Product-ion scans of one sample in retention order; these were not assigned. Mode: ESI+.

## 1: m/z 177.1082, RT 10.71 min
128.927 [100]
109.061 [70]
103.051 [73]

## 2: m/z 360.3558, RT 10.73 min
279.088 [24]
269.287 [79]
268.288 [100]
157.108 [28]
156.099 [26]
143.083 [44]
137.123 [59]
135.070 [35]
123.117 [30]
119.084 [66]
109.101 [34]
106.077 [26]
102.054 [42]
95.051 [51]
95.045 [80]
95.038 [60]

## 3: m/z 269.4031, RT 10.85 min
227.188 [40]
199.145 [38]
171.115 [73]
159.112 [36]
156.091 [30]
147.115 [99]
145.096 [63]
143.083 [86]
133.107 [41]
131.085 [54]
123.117 [31]
121.096 [57]
119.084 [100]
107.087 [77]
106.071 [36]
105.073 [62]
95.094 [40]
95.088 [71]
95.082 [71]
95.076 [48]

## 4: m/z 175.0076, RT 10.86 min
161.081 [20]
160.083 [19]
148.079 [31]
146.062 [17]
145.058 [100]
141.077 [19]
132.054 [35]
131.048 [54]
128.056 [28]
121.061 [28]
118.068 [20]
117.069 [39]
115.064 [39]

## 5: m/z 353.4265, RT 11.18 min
224.031 [47]
222.030 [20]
186.214 [31]
151.140 [19]
149.132 [17]
148.118 [17]
135.115 [28]
125.126 [33]
125.091 [16]
123.117 [25]
121.103 [80]
107.081 [81]
102.119 [18]
97.105 [39]
97.099 [55]
97.093 [40]
95.094 [33]
95.088 [82]
95.082 [100]
95.076 [59]
95.069 [19]
95.063 [16]

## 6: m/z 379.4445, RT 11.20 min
253.183 [24]
252.174 [71]
251.166 [27]
225.164 [24]
223.148 [48]
209.125 [38]
199.136 [31]
185.132 [38]
183.107 [29]
171.115 [31]
159.112 [95]
157.100 [95]
145.096 [41]
143.091 [28]
135.115 [34]
131.085 [34]
129.071 [37]
107.081 [42]
95.094 [29]
95.088 [73]
95.082 [100]
95.076 [61]

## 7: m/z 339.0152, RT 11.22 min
184.977 [57]
179.150 [57]
170.999 [52]
170.991 [78]
170.982 [57]
160.976 [55]
158.984 [63]
158.976 [63]
135.115 [57]
131.085 [57]
121.103 [52]
121.096 [65]
109.094 [60]
109.088 [65]
108.088 [63]
97.118 [69]
97.111 [100]
97.105 [58]
97.061 [51]
95.094 [51]
95.088 [94]
95.082 [75]

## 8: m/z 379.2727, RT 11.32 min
252.184 [48]
252.174 [41]
250.171 [42]
250.161 [42]
249.167 [47]
249.157 [67]
249.147 [57]
223.148 [38]
157.116 [38]
157.108 [70]
157.100 [95]
157.092 [75]
135.115 [39]
121.110 [58]
121.103 [100]
121.096 [87]
121.089 [39]
97.099 [40]
97.068 [41]
95.088 [62]
95.082 [82]
95.076 [48]

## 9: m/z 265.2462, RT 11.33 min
234.085 [52]
234.075 [61]
196.127 [52]
196.118 [67]
192.083 [61]
192.075 [59]
168.039 [59]
168.030 [43]
161.130 [48]
161.122 [54]
158.944 [48]
137.130 [46]
121.096 [48]
121.089 [46]
117.957 [43]
98.992 [70]
98.985 [100]
98.979 [59]
97.099 [46]
95.088 [50]
95.082 [70]
95.076 [41]

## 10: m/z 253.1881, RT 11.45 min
188.963 [60]
167.973 [80]
167.964 [55]
165.063 [58]
160.115 [62]
159.995 [62]
159.987 [55]
151.938 [80]
151.930 [98]
144.088 [83]
144.080 [58]
143.083 [80]
143.076 [77]
129.086 [73]
129.078 [100]
129.071 [65]
117.957 [73]
103.122 [83]
103.116 [60]
97.061 [58]
96.075 [67]
96.069 [58]

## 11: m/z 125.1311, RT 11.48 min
125.155 [100]

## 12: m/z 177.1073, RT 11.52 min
125.098 [100]

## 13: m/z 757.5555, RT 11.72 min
754.495 [17]
753.449 [24]
752.490 [30]
649.856 [28]
584.618 [20]
499.272 [23]
457.321 [17]
411.767 [28]
411.690 [34]
411.664 [34]
405.221 [21]
375.266 [17]
350.266 [31]
349.268 [25]
276.241 [17]
177.098 [23]
134.090 [21]
133.077 [100]
119.147 [16]
111.120 [21]
99.118 [18]
99.112 [21]

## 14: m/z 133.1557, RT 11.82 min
125.098 [100]

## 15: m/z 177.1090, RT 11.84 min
145.065 [35]
145.058 [65]
145.050 [58]
131.085 [55]
131.078 [100]
131.070 [75]
131.063 [22]

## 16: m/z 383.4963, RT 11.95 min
376.115 [57]
368.444 [61]
368.432 [63]
293.171 [71]
216.005 [76]
215.996 [100]
215.986 [67]
199.028 [88]
199.019 [84]
186.977 [57]
185.063 [73]
175.008 [59]
175.000 [73]
167.036 [63]
143.000 [57]
142.992 [57]
132.997 [59]
132.990 [57]
123.082 [57]
105.066 [59]
102.125 [59]
101.113 [65]

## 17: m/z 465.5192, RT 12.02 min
411.767 [35]
411.690 [73]
411.664 [49]
249.167 [17]
240.158 [19]
240.148 [20]
209.025 [16]
209.015 [16]
201.175 [16]
133.107 [23]
133.099 [17]
133.004 [17]
122.097 [21]
116.034 [18]
113.138 [20]
113.131 [21]
107.963 [19]
101.062 [18]
95.094 [23]
95.088 [71]
95.082 [100]
95.076 [64]

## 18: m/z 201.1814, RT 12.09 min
154.066 [100]
115.959 [100]
108.036 [72]
96.088 [48]
96.081 [52]

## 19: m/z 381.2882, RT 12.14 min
241.153 [36]
237.155 [33]
183.116 [57]
183.107 [87]
183.098 [61]
170.999 [32]
159.120 [32]
159.112 [47]
159.104 [34]
157.084 [32]
155.077 [29]
137.137 [33]
137.130 [29]
123.110 [29]
110.105 [29]
110.098 [38]
109.088 [32]
102.125 [33]
95.094 [43]
95.088 [93]
95.082 [100]
95.076 [48]

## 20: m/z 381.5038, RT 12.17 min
343.324 [34]
343.312 [36]
173.132 [34]
173.123 [38]
157.100 [44]
157.092 [62]
157.084 [43]
155.085 [31]
124.119 [36]
123.131 [31]
123.124 [69]
123.117 [69]
111.120 [31]
109.114 [68]
109.108 [95]
109.101 [100]
109.094 [74]
109.088 [39]
99.087 [36]
95.094 [34]
95.088 [64]
95.082 [61]

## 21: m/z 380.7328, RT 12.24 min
252.174 [28]
252.164 [37]
252.154 [31]
183.090 [27]
170.974 [28]
159.128 [39]
159.120 [55]
159.112 [48]
121.103 [39]
121.096 [52]
121.089 [32]
109.101 [44]
109.094 [43]
97.105 [37]
97.099 [42]
97.093 [27]
96.088 [26]
95.100 [33]
95.094 [57]
95.088 [90]
95.082 [100]
95.076 [59]

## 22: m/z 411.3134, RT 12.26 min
284.204 [34]
284.194 [31]
198.133 [37]
187.125 [30]
147.084 [33]
147.077 [40]
123.124 [60]
123.117 [100]
123.110 [84]
123.103 [32]
121.103 [33]
119.084 [43]
119.077 [40]
109.108 [36]
109.101 [66]
109.094 [55]
109.088 [34]
107.094 [44]
107.087 [42]
107.081 [29]
97.105 [34]
97.099 [42]

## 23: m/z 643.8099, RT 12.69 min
641.432 [84]
604.533 [82]
411.767 [74]
411.690 [84]
411.664 [100]
340.271 [68]
140.076 [74]
133.085 [70]
118.088 [95]
97.099 [71]

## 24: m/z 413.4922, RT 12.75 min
411.767 [28]
411.690 [100]
411.664 [88]
353.268 [33]
305.222 [22]
283.263 [26]
270.957 [37]
189.959 [28]
189.155 [42]
177.141 [22]
174.992 [23]
158.976 [27]
149.125 [27]
149.024 [46]
149.001 [32]
135.070 [21]
122.104 [29]
119.091 [47]
111.114 [28]
95.088 [27]

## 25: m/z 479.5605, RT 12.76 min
411.767 [23]
411.690 [57]
411.664 [53]
281.097 [20]
281.086 [17]
221.188 [21]
221.179 [20]
203.171 [24]
203.162 [21]
161.130 [23]
161.122 [30]
161.113 [17]
121.103 [21]
121.096 [20]
107.087 [17]
107.081 [25]
107.074 [19]
105.066 [16]
95.094 [29]
95.088 [79]
95.082 [100]
95.076 [62]

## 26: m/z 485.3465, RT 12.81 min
485.349 [100]
459.306 [11]
452.323 [11]
411.767 [34]
411.690 [41]
411.664 [36]
391.305 [10]
311.176 [16]
230.098 [16]
146.085 [11]
133.085 [18]
118.116 [27]
105.066 [11]
102.125 [11]
95.088 [11]
95.082 [14]

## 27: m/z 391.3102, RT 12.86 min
352.409 [26]
352.397 [34]
263.225 [27]
250.181 [29]
250.171 [41]
250.161 [26]
241.172 [26]
196.127 [28]
196.118 [37]
179.124 [26]
153.067 [37]
153.059 [27]
149.024 [25]
148.993 [34]
148.985 [28]
142.135 [26]
141.130 [38]
141.123 [43]
123.124 [47]
123.117 [97]
123.110 [100]
123.103 [41]

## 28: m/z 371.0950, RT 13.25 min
368.432 [21]
267.997 [26]
225.030 [35]
152.016 [31]
102.125 [100]

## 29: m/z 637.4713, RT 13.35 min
637.465 [100]
635.526 [25]
634.550 [33]
425.345 [22]
411.767 [50]
411.741 [22]
411.690 [81]
411.664 [61]
379.349 [28]
339.288 [35]
338.294 [40]
337.255 [48]
261.055 [20]
222.039 [28]
204.177 [21]
178.089 [26]
133.077 [39]
102.048 [21]

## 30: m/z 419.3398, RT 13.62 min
411.767 [54]
411.742 [19]
411.690 [77]
411.664 [100]
264.225 [17]
254.975 [36]
252.961 [14]
228.032 [23]
168.129 [29]
160.968 [54]
158.976 [31]
149.016 [24]
137.093 [35]
102.138 [23]

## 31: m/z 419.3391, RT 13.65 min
411.767 [70]
411.742 [40]
411.690 [100]
411.664 [90]
335.031 [27]
253.022 [30]
252.941 [27]
221.141 [48]
189.129 [27]
158.984 [61]
120.991 [49]
102.119 [27]

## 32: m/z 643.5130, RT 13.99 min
643.509 [100]
641.512 [44]
604.549 [27]
604.502 [30]
411.767 [26]
411.690 [55]
411.664 [70]
340.224 [22]
339.264 [51]
334.044 [23]
323.324 [43]
323.290 [73]
303.261 [27]
184.882 [24]
147.053 [22]

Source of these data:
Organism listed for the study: Fungi
Instrument: micrOTOF
Preparation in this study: Crude extracts of fungal pure cultures analysed by UPLC-HR-ESI-MS/MS on a micrOTOF instrument.
Study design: Crude extracts of fungal strains isolated from the root endosphere of various plant species across Europe were profiled by UPLC-HR-ESI-MS/MS for chemotaxonomy. Each run is a different strain grown in pure culture, so there is no designed comparison between conditions.
Run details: material: crude extract of pure culture; setting: root endosphere of plants, Europe; method: UPLC-HR-ESI-MS/MS micrOTOF
Project: Metabolomics-based chemotaxonomy of root endophytic fungi - UPLC-HR-ESI-MS/MS dataset
